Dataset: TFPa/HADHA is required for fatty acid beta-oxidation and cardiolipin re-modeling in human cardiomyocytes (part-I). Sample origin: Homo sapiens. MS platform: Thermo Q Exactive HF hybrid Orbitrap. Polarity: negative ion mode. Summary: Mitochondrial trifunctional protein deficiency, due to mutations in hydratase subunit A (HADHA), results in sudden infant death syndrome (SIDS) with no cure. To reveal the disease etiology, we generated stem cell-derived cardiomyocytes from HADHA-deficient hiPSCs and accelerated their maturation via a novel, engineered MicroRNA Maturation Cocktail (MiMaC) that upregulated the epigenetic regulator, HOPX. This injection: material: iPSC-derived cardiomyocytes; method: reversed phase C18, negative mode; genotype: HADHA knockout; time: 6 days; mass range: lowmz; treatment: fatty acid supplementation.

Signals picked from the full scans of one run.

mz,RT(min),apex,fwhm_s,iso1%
118.0399,2.20,5.6e5,20,-
212.0590,2.20,3.2e5,8,-
116.0242,2.20,2.9e5,12,-
134.0349,2.20,2.7e5,94,-
133.0396,2.20,1.4e5,17,-
147.0553,2.20,1.3e5,1,-
106.0398,2.21,6.1e5,9,-
120.0555,2.21,5.4e5,30,-
326.2395,2.21,2.8e5,2,-
374.2813,2.21,3.9e5,5,-
449.3127,2.21,1.8e5,2,-
340.2550,2.22,5.6e5,3,-
419.2392,2.22,5.2e5,4,-
353.2810,2.22,4.0e5,4,-
351.2209,2.22,3.0e5,5,-
313.1919,2.22,3.0e5,2,-
339.2152,2.22,2.9e5,2,-
260.2760,2.22,2.7e5,2,-
377.2289,2.22,2.4e5,5,-
304.2573,2.23,5.6e5,4,-
408.2480,2.23,5.1e5,3,-
358.1512,2.23,4.0e5,3,-
101.9325,2.23,3.9e5,8,-
536.4743,2.23,2.6e5,3,-
395.1948,2.23,2.5e5,3,-
533.4554,2.23,8.0e5,4,31
315.2538,2.23,5.6e5,2,-
293.1759,2.23,5.5e5,5,-
587.5081,2.23,5.2e5,4,33
615.4586,2.23,3.7e5,2,-
413.2222,2.23,3.4e5,5,-
250.3347,2.23,3.0e5,2,-
254.1193,2.23,2.5e5,2,-
355.1582,2.23,2.3e5,3,-
256.3540,2.23,1.7e5,2,-
141.0188,2.23,1.3e5,13,-
212.0864,2.24,7.9e5,13,-
439.3066,2.24,4.4e5,3,-
344.1356,2.24,3.2e5,5,-
139.0059,2.24,1.5e5,4,-
420.2427,2.24,1.4e5,4,-
114.9351,2.25,2.8e5,52,-
212.1315,2.25,7.3e5,11,-
425.2909,2.25,1.6e5,3,-
160.9729,2.25,1.4e5,5,-
127.0001,2.26,8.2e5,24,-
134.8935,2.26,5.6e5,10,-
130.0399,2.26,5.2e5,57,-
144.0556,2.26,4.6e5,84,-
109.0395,2.26,4.5e5,136,-
132.0556,2.26,4.4e5,150,-
107.0238,2.26,2.5e5,14,-
121.0395,2.26,2.4e5,13,-
269.0881,2.26,1.7e5,5,-
431.1935,2.26,1.6e5,6,-
136.8906,2.26,1.6e5,8,-
449.3125,2.26,1.2e5,3,-
118.0035,2.27,2.1e5,104,-
901.3657,2.27,2.0e5,3,-
222.9364,2.27,1.4e5,6,-
132.0192,2.28,6.3e5,83,-
370.2962,2.28,1.4e5,3,-
108.0191,2.28,1.4e5,11,-
123.0552,2.30,1.3e5,9,-
243.9532,2.30,1.3e5,6,-
116.9713,2.31,3.6e5,51,-
143.9904,2.31,2.2e5,9,-
144.0192,2.31,1.3e5,13,-
143.0352,2.32,1.2e5,7,-
106.0398,2.33,6.0e5,15,-
121.9429,2.34,2.0e5,9,-
390.2944,2.37,3.2e5,4,-
133.0396,2.37,1.2e5,10,-
212.0590,2.38,3.5e5,26,-
212.0157,2.39,6.9e5,9,11
375.2753,2.39,5.0e5,3,22
212.0187,2.39,7.5e5,32,10
212.1278,2.40,5.0e5,6,-
546.3182,2.40,1.3e5,4,-
365.2463,2.41,6.6e5,2,22
220.0197,2.41,3.7e5,5,-
230.0489,2.41,1.4e5,2,-
212.0967,2.41,1.4e5,5,-
236.9712,2.41,1.3e5,15,-
358.1513,2.42,4.6e5,5,-
246.9812,2.42,4.4e5,6,-
181.0086,2.42,3.5e5,4,-
328.9843,2.42,2.6e5,4,-
299.0060,2.42,2.4e5,5,-
286.9738,2.42,2.1e5,5,-
223.0198,2.42,2.1e5,4,-
506.3776,2.42,1.9e5,4,-
345.0156,2.42,1.9e5,2,-
395.2654,2.42,1.6e5,6,-
326.2701,2.42,1.6e5,3,-
247.0176,2.42,1.5e5,4,-
483.3281,2.42,1.4e5,3,-
128.0342,2.42,1.4e5,6,-
217.0388,2.42,1.3e5,7,-
263.0123,2.42,1.2e5,3,-
293.1759,2.43,9.1e5,4,16
311.1687,2.43,9.0e5,3,20
212.0839,2.43,6.9e5,30,-
139.0059,2.43,6.1e5,5,-
339.1992,2.43,5.7e5,3,24
403.2444,2.43,3.8e5,3,-
481.3309,2.43,3.1e5,3,-
433.3356,2.43,2.7e5,3,-
265.1480,2.43,2.3e5,4,-
212.0934,2.43,2.3e5,8,-
303.2330,2.43,2.1e5,10,-
160.9728,2.43,2.0e5,5,-
305.0231,2.43,1.8e5,2,-
521.2412,2.43,1.8e5,3,-
159.9780,2.43,1.8e5,7,-
439.2844,2.43,1.7e5,2,-
381.0091,2.43,1.7e5,3,-
226.0903,2.43,1.6e5,4,-
410.9872,2.43,1.4e5,4,-
166.9828,2.43,1.3e5,3,-
419.3200,2.43,1.3e5,8,-
184.0428,2.43,7.9e5,4,-
101.9325,2.43,5.6e5,7,-
212.1340,2.43,5.6e5,8,-
117.9275,2.43,4.0e5,5,-
201.0249,2.43,3.6e5,52,-
439.2379,2.43,2.4e5,3,-
393.2948,2.43,2.3e5,4,-
158.9381,2.43,2.0e5,5,-
321.2412,2.43,2.0e5,2,-
102.9307,2.43,1.6e5,6,-
146.0349,2.43,1.6e5,18,-
111.0188,2.43,1.5e5,4,-
613.5239,2.44,8.9e5,3,48
377.2365,2.44,7.9e5,3,9
349.2361,2.44,7.2e5,3,-
445.2551,2.44,6.5e5,3,23
466.3000,2.44,6.1e5,3,29
365.2309,2.44,5.9e5,3,10
463.3284,2.44,5.6e5,4,-
505.3757,2.44,4.8e5,5,-
317.2252,2.44,3.4e5,4,-
585.4873,2.44,2.8e5,3,-
563.5045,2.44,2.5e5,3,23
431.2393,2.44,2.5e5,3,-
297.1531,2.44,2.3e5,4,-
166.0321,2.44,2.0e5,4,-
137.0265,2.44,1.9e5,4,-
204.9700,2.44,1.9e5,5,-
469.2163,2.44,1.9e5,3,-
485.2475,2.44,1.8e5,2,-
270.9427,2.44,1.7e5,4,-
269.0883,2.44,1.5e5,6,-
222.0168,2.44,1.5e5,2,-
373.3144,2.44,1.4e5,2,-
319.2224,2.44,1.2e5,2,-
394.2630,2.45,8.1e5,5,-
327.2542,2.45,6.7e5,4,-
439.3065,2.45,5.8e5,4,41
114.9328,2.45,2.1e5,4,-
118.0035,2.45,1.9e5,34,-
425.2910,2.45,1.4e5,4,-
449.3127,2.46,2.2e5,4,-
344.1353,2.47,2.5e5,2,-
491.3598,2.47,1.9e5,8,-
208.3516,2.47,1.4e5,9,-
215.8973,2.47,1.3e5,3,-
165.9782,2.48,1.6e5,4,-
375.2753,2.50,1.5e5,3,-
389.2911,2.51,8.6e5,4,32
143.9904,2.52,2.2e5,28,-
122.0347,2.53,2.3e5,4,-
121.9428,2.53,1.7e5,5,-
212.0213,2.54,4.3e5,4,-
465.3222,2.55,2.9e5,4,33
212.9246,2.55,1.4e5,3,-
211.2264,2.55,1.3e5,8,-
120.0555,2.56,4.4e5,4,6
401.2909,2.57,7.9e5,4,23
212.0151,2.57,5.6e5,5,-
212.1284,2.57,5.1e5,1,-
391.2628,2.57,2.6e5,3,25
145.0509,2.58,2.0e5,27,-
123.0552,2.58,1.2e5,20,-
121.9429,2.59,1.9e5,24,-
319.2643,2.59,1.5e5,3,-
116.9273,2.61,8.2e5,2,-
212.0194,2.61,7.3e5,8,-
212.1276,2.61,3.5e5,1,-
211.2290,2.63,1.9e5,3,-
212.9254,2.63,1.6e5,6,-
212.0151,2.63,5.0e5,3,-
222.9364,2.66,1.4e5,12,-
122.0348,2.66,2.3e5,17,-
127.0001,2.67,7.9e5,19,-
212.0900,2.69,3.7e5,52,-
212.1284,2.69,5.7e5,3,-
212.1349,2.69,3.4e5,4,-
401.2910,2.69,3.2e5,4,-
192.9578,2.69,1.4e5,13,-
